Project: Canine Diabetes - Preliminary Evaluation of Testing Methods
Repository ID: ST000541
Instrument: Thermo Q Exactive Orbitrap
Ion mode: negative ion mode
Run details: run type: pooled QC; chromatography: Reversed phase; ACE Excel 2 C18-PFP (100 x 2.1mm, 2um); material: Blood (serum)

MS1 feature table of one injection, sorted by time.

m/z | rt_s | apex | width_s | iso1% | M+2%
112.9987 | 993 | 9.9e4 | 8 | - | -
104.0252 | 994 | 1.3e5 | 2 | - | -
142.0409 | 994 | 9.6e4 | 2 | - | -
121.0405 | 994 | 6.0e4 | 2 | - | -
80.0249 | 994 | 4.9e4 | 2 | - | -
159.0310 | 994 | 4.1e4 | 2 | - | -
89.0142 | 994 | 3.9e4 | 2 | - | -
124.0516 | 994 | 2.6e5 | 2 | - | -
121.0520 | 994 | 2.5e5 | 2 | - | -
134.0359 | 994 | 2.4e5 | 2 | - | -
205.9371 | 994 | 1.9e5 | 26 | - | -
123.0564 | 994 | 1.8e5 | 2 | - | -
194.9735 | 994 | 1.7e5 | 2 | - | -
149.0467 | 994 | 1.7e5 | 2 | - | -
107.0250 | 994 | 1.6e5 | 2 | - | -
143.0363 | 994 | 1.6e5 | 15 | - | -
147.0674 | 994 | 1.5e5 | 2 | - | -
186.0784 | 994 | 1.5e5 | 2 | - | -
125.8999 | 994 | 1.4e5 | 74 | - | -
172.0628 | 994 | 1.2e5 | 2 | - | -
119.0362 | 994 | 1.2e5 | 28 | - | -
198.0782 | 994 | 1.1e5 | 1 | - | -
134.0723 | 994 | 1.1e5 | 2 | - | -
191.0573 | 994 | 1.1e5 | 11 | - | -
184.0628 | 994 | 1.1e5 | 2 | - | -
150.0671 | 994 | 1.0e5 | 2 | - | -
144.0566 | 994 | 9.5e4 | 1 | - | -
155.0363 | 994 | 9.2e4 | 2 | - | -
187.0624 | 994 | 8.8e4 | 1 | - | -
202.0732 | 994 | 7.7e4 | 2 | - | -
160.0628 | 994 | 7.6e4 | 2 | - | -
125.0357 | 994 | 7.5e4 | 2 | - | -
177.0781 | 994 | 7.3e4 | 2 | - | -
169.0520 | 994 | 7.3e4 | 2 | - | -
140.0467 | 994 | 7.2e4 | 2 | - | -
162.0673 | 994 | 7.1e4 | 2 | - | -
164.0466 | 994 | 6.9e4 | 3 | - | -
189.0780 | 994 | 6.9e4 | 2 | - | -
141.0207 | 994 | 6.9e4 | 1 | - | -
182.0472 | 994 | 6.8e4 | 2 | - | -
170.0472 | 994 | 6.7e4 | 2 | - | -
146.0360 | 994 | 6.7e4 | 2 | - | -
160.0516 | 994 | 6.4e4 | 2 | - | -
135.0677 | 994 | 6.2e4 | 2 | - | -
161.0830 | 994 | 6.2e4 | 2 | - | -
196.0627 | 994 | 6.1e4 | 1 | - | -
210.0784 | 994 | 6.1e4 | 1 | - | -
188.0577 | 994 | 5.9e4 | 2 | - | -
225.0891 | 994 | 5.8e4 | 2 | - | -
156.0566 | 994 | 5.8e4 | 2 | - | -
190.0734 | 994 | 5.4e4 | 2 | - | -
146.0723 | 994 | 5.4e4 | 2 | - | -
135.0311 | 994 | 5.2e4 | 2 | - | -
147.0311 | 994 | 5.1e4 | 1 | - | -
200.0940 | 994 | 5.1e4 | 1 | - | -
212.0943 | 994 | 5.0e4 | 1 | - | -
216.0889 | 994 | 5.0e4 | 1 | - | -
113.0354 | 994 | 4.9e4 | 3 | - | -
213.0893 | 994 | 4.9e4 | 2 | - | -
132.0205 | 994 | 4.9e4 | 1 | - | -
237.0893 | 994 | 4.8e4 | 1 | - | -
150.0308 | 994 | 4.8e4 | 2 | - | -
174.0785 | 994 | 4.7e4 | 1 | - | -
183.0674 | 994 | 4.7e4 | 2 | - | -
108.0566 | 994 | 4.6e4 | 2 | - | -
112.0517 | 994 | 4.5e4 | 3 | - | -
207.9346 | 994 | 4.3e4 | 12 | - | -
214.0734 | 994 | 4.2e4 | 2 | - | -
185.0830 | 994 | 4.2e4 | 1 | - | -
144.0317 | 994 | 4.1e4 | 3 | - | -
93.0203 | 994 | 4.0e4 | 2 | - | -
135.0565 | 994 | 4.0e4 | 2 | - | -
199.0738 | 994 | 3.9e4 | 2 | - | -
152.0464 | 994 | 3.8e4 | 2 | - | -
252.1002 | 994 | 3.8e4 | 1 | - | -
228.0890 | 994 | 3.6e4 | 2 | - | -
173.0467 | 994 | 4.5e4 | 3 | - | -
766.5389 | 994 | 4.8e4 | 24 | - | -
116.7984 | 994 | 4.5e4 | 2 | - | -
90.0093 | 996 | 1.6e5 | 2 | - | -
82.0294 | 996 | 5.6e4 | 2 | - | -
140.0467 | 996 | 4.0e4 | 2 | - | -
159.0675 | 996 | 1.4e5 | 2 | - | -
156.0566 | 996 | 4.2e4 | 2 | - | -
146.0723 | 996 | 4.0e4 | 2 | - | -
776.5444 | 996 | 3.5e4 | 20 | - | -
104.0251 | 996 | 1.3e5 | 2 | - | -
116.8969 | 997 | 1.1e5 | 3 | - | -
117.0595 | 997 | 8.6e4 | 2 | - | -
169.0518 | 997 | 5.0e4 | 2 | - | -
162.0673 | 997 | 5.0e4 | 2 | - | -
135.0310 | 997 | 4.8e4 | 3 | - | -
118.0409 | 997 | 2.2e5 | 2 | - | -
148.0516 | 997 | 2.2e5 | 2 | - | -
171.0674 | 997 | 1.6e5 | 2 | 7 | -
108.0201 | 997 | 1.6e5 | 2 | - | -
186.0784 | 997 | 1.3e5 | 2 | 7 | -
147.0674 | 997 | 1.3e5 | 2 | - | -
175.0624 | 997 | 1.2e5 | 2 | - | -
150.0671 | 997 | 1.1e5 | 2 | - | -
134.0724 | 997 | 1.1e5 | 2 | - | -
155.0363 | 997 | 1.0e5 | 2 | - | -
198.0782 | 997 | 9.1e4 | 2 | - | -
121.0406 | 997 | 8.6e4 | 1 | - | -
161.0467 | 997 | 7.8e4 | 3 | - | -
144.0565 | 997 | 7.7e4 | 2 | - | -
117.0629 | 997 | 6.8e4 | 2 | - | -
210.0782 | 997 | 6.4e4 | 1 | - | -
189.0781 | 997 | 6.1e4 | 2 | - | -
160.0628 | 997 | 6.0e4 | 2 | - | -
177.0781 | 997 | 6.0e4 | 2 | - | -
196.0626 | 997 | 5.9e4 | 2 | - | -
196.9718 | 997 | 5.6e4 | 2 | - | -
141.0206 | 997 | 5.5e4 | 1 | - | -
161.0830 | 997 | 5.4e4 | 1 | - | -
182.0472 | 997 | 5.3e4 | 2 | - | -
135.0678 | 997 | 5.2e4 | 2 | - | -
80.0249 | 997 | 5.2e4 | 2 | - | -
173.0465 | 997 | 5.0e4 | 2 | - | -
160.0516 | 997 | 4.9e4 | 2 | - | -
113.0354 | 997 | 4.8e4 | 1 | - | -
275.0111 | 997 | 4.6e4 | 2 | - | -
188.0577 | 997 | 4.4e4 | 2 | - | -
214.0733 | 997 | 4.4e4 | 2 | - | -
200.0939 | 997 | 4.3e4 | 3 | - | -
170.0472 | 997 | 4.3e4 | 3 | - | -
150.0307 | 997 | 4.3e4 | 2 | - | -
132.0395 | 997 | 4.2e4 | 1 | - | -
174.0784 | 997 | 4.2e4 | 1 | - | -
183.0674 | 997 | 4.0e4 | 1 | - | -
237.0892 | 997 | 3.8e4 | 2 | - | -
110.0439 | 997 | 3.7e4 | 1 | - | -
923.4937 | 997 | 5.2e4 | 28 | - | -
221.8003 | 997 | 3.8e4 | 6 | - | -
98.9388 | 998 | 1.9e5 | 4 | - | -
116.7956 | 998 | 6.9e4 | 4 | - | -
922.4913 | 999 | 7.3e4 | 26 | - | -
162.0672 | 999 | 3.7e4 | 2 | - | -
879.5949 | 1000 | 1.0e5 | 139 | - | -
90.0093 | 1000 | 5.8e4 | 1 | - | -
91.0216 | 1001 | 5.1e4 | 3 | - | -
340.8591 | 1001 | 4.6e4 | 19 | - | -
656.1604 | 1002 | 1.1e5 | 3 | 67 | 33
104.0251 | 1002 | 6.7e4 | 1 | - | -
90.0092 | 1002 | 5.7e4 | 1 | - | -
655.1588 | 1002 | 1.4e5 | 3 | - | -
240.0598 | 1002 | 4.4e4 | 9 | - | -
223.0279 | 1002 | 4.1e4 | 3 | - | -
116.7959 | 1002 | 5.0e4 | 2 | - | -
93.0203 | 1002 | 4.0e4 | 3 | - | -
922.5786 | 1003 | 7.4e4 | 67 | - | -
839.6007 | 1003 | 8.0e4 | 56 | - | -
774.5297 | 1003 | 5.2e4 | 29 | - | -
918.5477 | 1003 | 4.4e4 | 21 | - | -
926.5199 | 1004 | 1.4e5 | 131 | - | -
332.8463 | 1005 | 4.1e4 | 36 | - | -
845.5634 | 1005 | 3.7e4 | 18 | - | -
833.6048 | 1005 | 4.7e4 | 22 | - | -
311.1684 | 1005 | 3.8e4 | 14 | - | -
876.4994 | 1005 | 5.2e4 | 21 | 42 | -
923.5826 | 1005 | 5.0e4 | 16 | - | -
838.5977 | 1006 | 1.5e5 | 60 | - | -
762.5081 | 1007 | 7.0e4 | 10 | - | -
898.5785 | 1007 | 5.6e4 | 39 | - | -
841.5831 | 1007 | 4.7e4 | 20 | - | -
429.3041 | 1008 | 4.1e4 | 6 | - | -
180.9233 | 1008 | 3.9e4 | 2 | - | -
903.5238 | 1008 | 5.9e4 | 47 | - | -
155.8656 | 1008 | 5.3e4 | 18 | - | -
901.5081 | 1008 | 5.0e4 | 35 | - | -
174.8870 | 1009 | 2.4e5 | 128 | - | -
844.5542 | 1009 | 6.5e4 | 57 | - | -
93.0203 | 1009 | 4.7e4 | 3 | - | -
116.7959 | 1009 | 4.2e4 | 2 | - | -
194.9057 | 1009 | 2.1e5 | 246 | - | -
121.9997 | 1009 | 1.2e5 | 47 | - | -
792.5278 | 1009 | 5.1e4 | 2 | - | -
328.9035 | 1009 | 7.3e4 | 23 | - | -
928.5271 | 1009 | 4.5e4 | 36 | - | -
171.8313 | 1009 | 7.3e4 | 22 | - | -
163.0625 | 1009 | 4.6e4 | 1 | - | -
881.6107 | 1010 | 1.0e5 | 46 | - | -
896.5630 | 1010 | 5.4e4 | 25 | - | -
842.5392 | 1010 | 3.6e4 | 1 | 63 | -
902.5202 | 1011 | 1.0e5 | 52 | - | -
158.9408 | 1011 | 4.6e4 | 15 | - | -
137.9864 | 1011 | 5.4e4 | 25 | - | -
155.8741 | 1011 | 3.9e4 | 19 | - | -
98.9389 | 1012 | 2.4e5 | 19 | - | -
150.9343 | 1012 | 4.4e4 | 10 | - | -
116.9635 | 1012 | 1.4e5 | 6 | - | -
117.0603 | 1012 | 6.9e4 | 1 | - | -
813.5843 | 1012 | 3.7e4 | 15 | - | -
153.8684 | 1012 | 8.4e4 | 23 | - | -
196.9215 | 1012 | 6.2e4 | 100 | - | -
201.9062 | 1012 | 5.2e4 | 10 | - | -
866.5939 | 1013 | 3.7e4 | 4 | - | -
882.6145 | 1013 | 3.6e4 | 11 | - | -
116.7950 | 1013 | 6.7e4 | 3 | - | -
538.1271 | 1013 | 4.3e4 | 14 | - | -
164.8389 | 1013 | 4.2e4 | 14 | - | -
148.9387 | 1013 | 1.1e5 | 261 | - | -
252.9032 | 1013 | 8.4e4 | 200 | - | -
553.1319 | 1013 | 3.9e4 | 6 | - | -
138.8601 | 1014 | 8.5e4 | 23 | - | -
117.0621 | 1014 | 5.6e4 | 1 | - | -
116.7981 | 1014 | 4.1e4 | 4 | - | -
167.8366 | 1014 | 1.1e5 | 22 | - | -
114.0196 | 1014 | 3.7e4 | 9 | - | -
169.8340 | 1014 | 1.3e5 | 23 | - | -
176.8841 | 1014 | 9.8e4 | 28 | - | -
208.8246 | 1015 | 7.5e4 | 27 | - | -
182.9212 | 1015 | 6.5e4 | 118 | - | -
102.9377 | 1015 | 5.1e4 | 8 | - | -
210.8209 | 1015 | 4.7e4 | 25 | - | -
130.8779 | 1015 | 4.6e4 | 21 | - | -
180.8399 | 1015 | 6.0e4 | 21 | - | -
876.5771 | 1015 | 4.2e4 | 19 | - | -
151.0147 | 1015 | 3.8e4 | 3 | - | -
129.9758 | 1015 | 2.1e5 | 34 | - | -
176.8590 | 1015 | 3.5e4 | 3 | - | -
880.6065 | 1016 | 1.7e5 | 52 | - | -
262.9112 | 1016 | 8.0e4 | 109 | - | -
89.0239 | 1016 | 7.9e4 | 31 | - | -
195.8109 | 1016 | 4.0e4 | 11 | - | -
197.8078 | 1016 | 4.4e4 | 16 | - | -
150.9977 | 1016 | 3.7e4 | 24 | - | -
805.5774 | 1016 | 1.3e5 | 39 | - | -
311.1686 | 1016 | 3.9e4 | 6 | - | -
162.9823 | 1017 | 1.9e5 | 68 | - | -
113.9890 | 1017 | 1.7e5 | 130 | - | -
104.9536 | 1017 | 1.3e5 | 14 | - | -
793.5339 | 1017 | 4.2e4 | 9 | - | -
182.8999 | 1017 | 1.2e5 | 27 | - | -
178.8423 | 1017 | 1.2e5 | 19 | - | -
816.5806 | 1017 | 6.4e4 | 43 | - | -
870.5467 | 1017 | 1.0e5 | 20 | 51 | -
812.5819 | 1017 | 7.7e4 | 37 | - | -
138.9706 | 1017 | 4.3e4 | 8 | - | -
157.8717 | 1017 | 3.7e4 | 6 | - | -
112.9986 | 1017 | 1.5e5 | 3 | - | -
212.9790 | 1017 | 6.7e4 | 28 | - | -
127.0147 | 1018 | 5.9e4 | 18 | - | -
141.0669 | 1018 | 5.1e4 | 21 | - | -
162.8424 | 1018 | 3.6e4 | 11 | - | -
82.9714 | 1018 | 5.8e4 | 23 | - | -
213.0151 | 1018 | 1.2e5 | 25 | - | -
800.5446 | 1018 | 1.9e5 | 14 | - | -
832.6003 | 1018 | 1.4e5 | 48 | - | -
138.8905 | 1018 | 1.3e5 | 109 | - | -
117.0602 | 1018 | 6.8e4 | 2 | - | -
846.5644 | 1018 | 3.8e4 | 9 | 54 | -
102.9327 | 1019 | 1.9e5 | 52 | - | -
80.9743 | 1019 | 1.3e5 | 27 | - | -
196.0250 | 1019 | 7.4e4 | 28 | - | -
116.7953 | 1019 | 5.7e4 | 2 | - | -
794.5328 | 1019 | 3.9e4 | 6 | - | -
817.5800 | 1019 | 3.5e4 | 3 | - | -
100.0037 | 1019 | 5.0e4 | 13 | - | -
223.0280 | 1019 | 3.8e4 | 5 | - | -
87.0082 | 1019 | 1.2e5 | 22 | - | -
875.4928 | 1019 | 9.9e4 | 18 | - | -
165.8944 | 1019 | 4.9e4 | 19 | - | -
864.6089 | 1019 | 3.6e4 | 2 | - | -
146.9658 | 1020 | 7.1e4 | 25 | - | -
128.9285 | 1020 | 4.7e4 | 19 | - | -
195.9056 | 1020 | 4.3e4 | 6 | - | -
161.9352 | 1020 | 1.2e5 | 26 | 7 | -
176.8432 | 1020 | 1.0e5 | 18 | - | -
144.9916 | 1020 | 6.7e4 | 23 | - | -
820.5589 | 1020 | 5.7e4 | 18 | - | -
197.9630 | 1020 | 3.6e4 | 13 | - | -
159.9390 | 1020 | 2.0e5 | 25 | - | -
128.8814 | 1020 | 6.3e4 | 18 | - | -
137.9668 | 1020 | 4.5e4 | 12 | - | -
82.0405 | 1021 | 2.1e5 | 2 | - | -
150.0426 | 1021 | 8.4e4 | 1 | - | -
100.9990 | 1021 | 8.2e4 | 1 | - | -
96.0199 | 1021 | 6.9e4 | 2 | - | -
177.0782 | 1021 | 5.3e4 | 1 | - | -
138.0308 | 1021 | 2.6e5 | 2 | - | -
173.0717 | 1021 | 2.4e5 | 2 | - | -
148.0628 | 1021 | 2.2e5 | 2 | - | -
173.0587 | 1021 | 1.9e5 | 2 | - | -
150.0549 | 1021 | 1.8e5 | 2 | - | -
163.0261 | 1021 | 1.8e5 | 2 | - | -
126.0309 | 1021 | 1.8e5 | 2 | - | -
162.0427 | 1021 | 1.7e5 | 2 | - | -
164.0341 | 1021 | 1.6e5 | 2 | - | -
160.0267 | 1021 | 1.5e5 | 3 | - | -
177.0417 | 1021 | 1.4e5 | 2 | - | -
151.0625 | 1021 | 1.3e5 | 2 | - | -
179.0573 | 1021 | 1.3e5 | 2 | - | -
151.0261 | 1021 | 1.3e5 | 2 | - | -
215.0684 | 1021 | 1.3e5 | 2 | - | -
198.0662 | 1021 | 1.3e5 | 2 | - | -
187.0736 | 1021 | 1.2e5 | 2 | - | -
190.0733 | 1021 | 1.2e5 | 1 | - | -
224.0691 | 1021 | 1.2e5 | 1 | - | -
164.0578 | 1021 | 9.6e4 | 2 | - | -
227.0685 | 1021 | 8.3e4 | 1 | - | -
173.0828 | 1021 | 8.0e4 | 2 | - | -
186.0664 | 1021 | 7.7e4 | 2 | - | -
150.0671 | 1021 | 7.2e4 | 1 | - | -
222.0534 | 1021 | 6.9e4 | 2 | - | -
250.0847 | 1021 | 6.4e4 | 1 | - | -
226.0843 | 1021 | 5.8e4 | 1 | - | -
148.0757 | 1021 | 5.3e4 | 1 | - | -
151.0389 | 1021 | 4.4e4 | 2 | - | -
189.0533 | 1021 | 4.1e4 | 2 | - | -
93.0328 | 1021 | 2.5e5 | 3 | - | -
123.0438 | 1021 | 2.4e5 | 2 | - | -
94.0407 | 1021 | 2.2e5 | 4 | - | -
137.0468 | 1021 | 2.0e5 | 2 | - | -
185.0716 | 1021 | 1.7e5 | 2 | - | -
187.0503 | 1021 | 1.4e5 | 2 | - | -
113.0355 | 1021 | 1.3e5 | 2 | - | -
148.0275 | 1021 | 1.1e5 | 3 | - | -
91.0063 | 1021 | 9.0e4 | 3 | - | -
238.0844 | 1021 | 8.5e4 | 2 | - | -
163.0388 | 1021 | 7.9e4 | 3 | - | -
201.0892 | 1021 | 7.4e4 | 1 | - | -
200.0816 | 1021 | 7.2e4 | 1 | - | -
204.0526 | 1021 | 6.8e4 | 2 | - | -
190.0371 | 1021 | 6.6e4 | 1 | - | -
201.0655 | 1021 | 5.7e4 | 2 | - | -
212.0689 | 1021 | 5.7e4 | 2 | - | -
237.0772 | 1021 | 4.4e4 | 1 | - | -
112.0277 | 1021 | 4.4e4 | 1 | - | -
209.0580 | 1022 | 2.4e5 | 2 | - | -
198.0784 | 1022 | 2.0e5 | 2 | 9 | -
184.0510 | 1022 | 1.9e5 | 2 | - | -
146.0599 | 1022 | 1.8e5 | 2 | - | -
162.0554 | 1022 | 1.7e5 | 2 | - | -
213.0891 | 1022 | 1.3e5 | 1 | - | -
210.0661 | 1022 | 1.3e5 | 2 | - | -
148.0152 | 1022 | 1.1e5 | 3 | - | -
189.0418 | 1022 | 9.4e4 | 2 | - | -
214.0734 | 1022 | 6.5e4 | 2 | - | -
98.0244 | 1022 | 6.4e4 | 8 | - | -
137.0230 | 1022 | 5.7e4 | 2 | - | -
199.0497 | 1022 | 4.3e4 | 1 | - | -
187.0379 | 1022 | 4.3e4 | 3 | - | -
200.0943 | 1022 | 3.7e4 | 2 | - | -
138.0672 | 1022 | 3.6e4 | 1 | - | -
175.0623 | 1022 | 2.2e5 | 2 | - | -
200.0577 | 1022 | 1.9e5 | 2 | - | -
171.0432 | 1022 | 1.8e5 | 3 | - | -
175.0507 | 1022 | 1.7e5 | 1 | - | -
223.0737 | 1022 | 1.6e5 | 2 | - | -
164.0465 | 1022 | 1.4e5 | 4 | - | -
202.0733 | 1022 | 1.2e5 | 2 | - | -
196.0506 | 1022 | 1.2e5 | 2 | - | -
213.0530 | 1022 | 1.2e5 | 2 | - | -
148.0343 | 1022 | 1.2e5 | 2 | - | -
152.0464 | 1022 | 1.1e5 | 2 | - | -
175.0260 | 1022 | 8.5e4 | 3 | - | -
201.0531 | 1022 | 8.4e4 | 2 | - | -
210.0535 | 1022 | 7.9e4 | 2 | - | -
199.0375 | 1022 | 7.5e4 | 2 | - | -
189.0663 | 1022 | 6.8e4 | 1 | - | -
191.0574 | 1022 | 6.8e4 | 2 | - | -
223.0619 | 1022 | 4.4e4 | 2 | - | -
237.0895 | 1022 | 4.4e4 | 1 | - | -
216.0528 | 1022 | 4.4e4 | 1 | - | -
225.0776 | 1022 | 4.0e4 | 2 | - | -
239.0689 | 1022 | 3.6e4 | 1 | - | -
155.0239 | 1022 | 2.5e5 | 3 | - | -
88.0062 | 1022 | 2.5e5 | 1 | - | -
195.0424 | 1022 | 2.4e5 | 2 | - | -
136.0151 | 1022 | 1.8e5 | 2 | - | -
173.0350 | 1022 | 1.3e5 | 2 | - | -
98.0118 | 1022 | 1.1e5 | 2 | - | -
225.0894 | 1022 | 1.0e5 | 2 | - | -
236.0687 | 1022 | 8.8e4 | 2 | - | -
185.0346 | 1022 | 7.7e4 | 3 | - | -
212.0807 | 1022 | 6.9e4 | 1 | - | -
224.0812 | 1022 | 4.8e4 | 2 | - | -
240.1002 | 1022 | 4.0e4 | 1 | - | -
93.0199 | 1022 | 2.5e5 | 4 | - | -
121.0406 | 1022 | 2.5e5 | 5 | - | -
187.0625 | 1022 | 1.0e5 | 3 | - | -
162.0673 | 1022 | 4.8e4 | 2 | - | -
196.0383 | 1022 | 4.4e4 | 3 | - | -
248.0691 | 1022 | 3.9e4 | 2 | - | -
222.0656 | 1022 | 3.7e4 | 3 | - | -
175.0383 | 1022 | 3.6e4 | 3 | - | -
135.0201 | 1022 | 1.7e5 | 4 | - | -
193.0518 | 1022 | 1.6e5 | 3 | - | -
159.0433 | 1022 | 1.6e5 | 3 | - | -
191.0363 | 1022 | 1.2e5 | 3 | - | -
207.0425 | 1022 | 1.2e5 | 3 | - | -
198.0421 | 1022 | 1.2e5 | 3 | - | -
221.0581 | 1022 | 1.0e5 | 4 | - | -
182.0357 | 1022 | 9.8e4 | 3 | - | -
210.0783 | 1022 | 9.3e4 | 3 | - | -
181.0273 | 1022 | 8.9e4 | 3 | - | -
212.0578 | 1022 | 7.7e4 | 2 | - | -
195.0312 | 1022 | 6.0e4 | 2 | - | -
219.0425 | 1022 | 6.0e4 | 2 | - | -
